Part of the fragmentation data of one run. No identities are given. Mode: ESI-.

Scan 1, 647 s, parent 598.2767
126.9056:10 282.9836:8 532.3818:6 533.3533:100 534.3549:38 535.3528:19 536.3457:4 598.2820:4

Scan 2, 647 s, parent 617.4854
126.9052:11 363.1853:70 364.1901:19 365.1833:9 531.3732:100 532.3779:28 533.3825:8 601.4116:9 601.4502:65 602.4554:30 603.4609:12 617.4854:19

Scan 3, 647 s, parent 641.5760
161.0986:24 313.2949:16 387.2740:13 510.8161:12 526.9606:15 595.4503:18 641.5776:100

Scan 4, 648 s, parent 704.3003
126.9059:7 205.1188:7 233.0506:6 256.2663:6 278.2599:6 312.2911:66 312.8440:6 313.2992:14 314.2821:6 314.2994:15 327.2702:8 409.0154:6 543.0943:6 641.5574:21 641.5755:21 642.5793:100 643.5722:55

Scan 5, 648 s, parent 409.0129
389.2564:100 390.2614:66 391.2461:30 407.2670:54

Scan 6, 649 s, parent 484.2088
484.2090:100

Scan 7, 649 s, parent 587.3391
112.9846:39 255.2378:32 259.1792:19 532.3720:19 533.3516:100 534.3603:41 535.3351:21 535.3523:22

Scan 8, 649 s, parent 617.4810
363.1854:79 364.1876:39 531.3753:67 532.3757:48 601.4496:100 602.4553:53 603.4523:10 617.4862:32

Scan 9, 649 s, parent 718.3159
126.9053:2 312.2340:1 312.2914:100 312.3152:1 313.2952:20 322.9970:1 423.0318:1 530.4162:1 598.2780:3 702.5504:1 716.5967:2

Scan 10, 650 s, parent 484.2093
126.9048:6 232.9348:6 484.2068:100

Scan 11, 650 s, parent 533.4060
126.9058:4 219.0881:3 255.2345:1 281.2518:2 340.8903:1 387.2728:1 457.3599:2 473.1585:1 473.2906:1 473.3862:100 474.3891:33 474.6509:1 475.3868:8

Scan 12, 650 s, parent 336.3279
336.3299:100

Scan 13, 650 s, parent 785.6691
126.9040:50 250.7453:15 531.3684:32 769.6386:33 770.6315:16 770.6606:16 785.6754:100

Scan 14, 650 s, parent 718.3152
126.9047:2 282.9792:1 312.2918:100 313.2953:19 314.2923:2 514.2687:1 578.2639:2 598.2743:2

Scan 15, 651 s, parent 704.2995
235.0790:7 312.2913:90 313.2798:12 313.2990:15 314.2965:6 527.5570:7 641.5706:25 642.5723:100 643.5746:43 644.5696:7

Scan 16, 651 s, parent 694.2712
126.9064:100

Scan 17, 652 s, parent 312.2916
245.8603:14 264.2681:80 265.2711:30 266.2852:11 274.8843:16 312.2928:100

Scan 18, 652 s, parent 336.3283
336.3280:100

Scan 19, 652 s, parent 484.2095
484.2088:100

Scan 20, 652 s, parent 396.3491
336.3259:100

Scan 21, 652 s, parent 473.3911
219.0871:10 387.2770:10 457.3533:14 458.3567:9 460.2896:5 468.5725:5 473.3871:100

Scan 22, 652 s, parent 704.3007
256.2625:8 312.2926:80 313.2951:47 322.9887:8 641.5777:23 642.5757:100 643.5810:51 644.5729:20 702.5467:7

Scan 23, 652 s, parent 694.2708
126.9038:89 275.1524:96 634.5795:100

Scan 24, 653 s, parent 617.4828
363.1848:61 364.1783:10 364.1899:11 531.3730:100 532.3741:25 533.3690:10 601.4517:84 602.4565:36 617.4839:22

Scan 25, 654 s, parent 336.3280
336.3289:100

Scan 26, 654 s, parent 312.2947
126.9038:7 234.9250:8 264.2600:9 264.2727:20 266.2856:10 274.8832:9 274.8969:7 275.8797:8 312.2914:100

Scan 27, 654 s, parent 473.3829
219.0865:9 220.0888:3 457.3512:13 473.3862:100

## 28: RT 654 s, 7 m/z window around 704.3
126.9038:5 300.2556:9 312.2908:41 313.2943:14 314.2939:3 333.3018:3 371.2421:3 409.0078:15 641.5397:4 641.5748:100 642.5790:78 643.5796:23 644.5762:6 655.6163:4 701.5411:6 701.5938:26 702.5311:4 702.6002:20 703.6038:14 704.3004:34 704.5484:3 705.2997:31 705.5862:9 706.5764:3 707.5740:3 1050.4474:3 1166.6621:3 1392.5730:4

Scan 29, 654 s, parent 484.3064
185.0622:84 232.9329:91 312.2951:100

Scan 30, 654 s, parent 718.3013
126.9043:2 282.9825:1 312.2916:100 313.2935:22 314.2984:2 514.2746:1 578.2668:1 598.2787:2 716.5965:1

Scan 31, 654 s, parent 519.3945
219.0852:6 457.3555:6 473.3860:100 474.3895:34 475.3797:6 484.2062:24

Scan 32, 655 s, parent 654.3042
105.0168:4 112.9860:1 115.0183:4 118.9930:3 126.9022:2 145.0288:12 162.9800:2 162.9860:2 165.0270:2 171.0067:8 189.0188:20 190.0264:2 282.2813:2 312.2684:3 312.2914:100 313.2190:2 313.2957:14 356.3142:3 484.3064:35 485.3104:10

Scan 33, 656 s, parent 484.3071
126.9054:100 313.2981:75

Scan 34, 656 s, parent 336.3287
336.3287:100

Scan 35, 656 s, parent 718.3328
282.9812:2 312.2921:100 313.2956:18 314.2961:4 487.8969:1 534.2826:1 578.2699:2 598.2748:1 680.6216:2 716.5990:2

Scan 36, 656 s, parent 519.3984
473.3845:100 474.3898:46 475.3888:16 484.2072:14

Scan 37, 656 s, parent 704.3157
216.8314:7 312.2922:41 313.2940:27 641.5848:9 642.5809:100 643.5154:7 643.5765:48 644.5753:25 645.5598:12 702.5424:14

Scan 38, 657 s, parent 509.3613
363.1829:100 433.2651:98

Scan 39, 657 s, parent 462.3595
112.0409:88 166.0538:100 184.0617:42 365.3512:39 462.3618:60

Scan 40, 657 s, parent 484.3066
312.2932:100

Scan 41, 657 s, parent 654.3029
106.0212:3 112.9849:4 115.0181:4 118.9931:4 145.0291:25 155.0136:3 161.0968:3 162.9807:7 168.9908:5 171.0077:19 189.0191:25 312.2918:100 313.2961:25 314.2956:7 484.3076:28 485.0570:3 485.3086:12

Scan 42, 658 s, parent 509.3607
138.0666:52 363.1915:100

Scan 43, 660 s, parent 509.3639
363.1834:100

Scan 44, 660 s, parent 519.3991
457.3561:5 473.3881:100 474.3878:32 475.3842:6

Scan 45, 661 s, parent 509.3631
363.1841:100 433.2636:80

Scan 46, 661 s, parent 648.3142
126.9054:100 593.3121:71

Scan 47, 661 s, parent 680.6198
126.9054:100 255.2320:71 281.0562:21 312.2967:36 381.3276:22 603.4563:21 619.4637:26 619.4924:21 680.6252:77

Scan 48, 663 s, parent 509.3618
126.9040:100 253.2212:100

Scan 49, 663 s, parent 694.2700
126.9042:60 227.2095:33 255.2336:100 323.2196:31 677.4547:61

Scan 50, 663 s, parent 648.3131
126.9058:100

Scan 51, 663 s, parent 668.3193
126.9055:100 135.0435:47 174.8387:34 533.3553:33 560.2990:36

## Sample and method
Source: Asparagopsis taxiformis
Mass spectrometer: Bruker timsTOF
Sample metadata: material: gametophyte thalli; time: Spring; sampling year: 2023; sample source: sample; site: Bat galim
Project: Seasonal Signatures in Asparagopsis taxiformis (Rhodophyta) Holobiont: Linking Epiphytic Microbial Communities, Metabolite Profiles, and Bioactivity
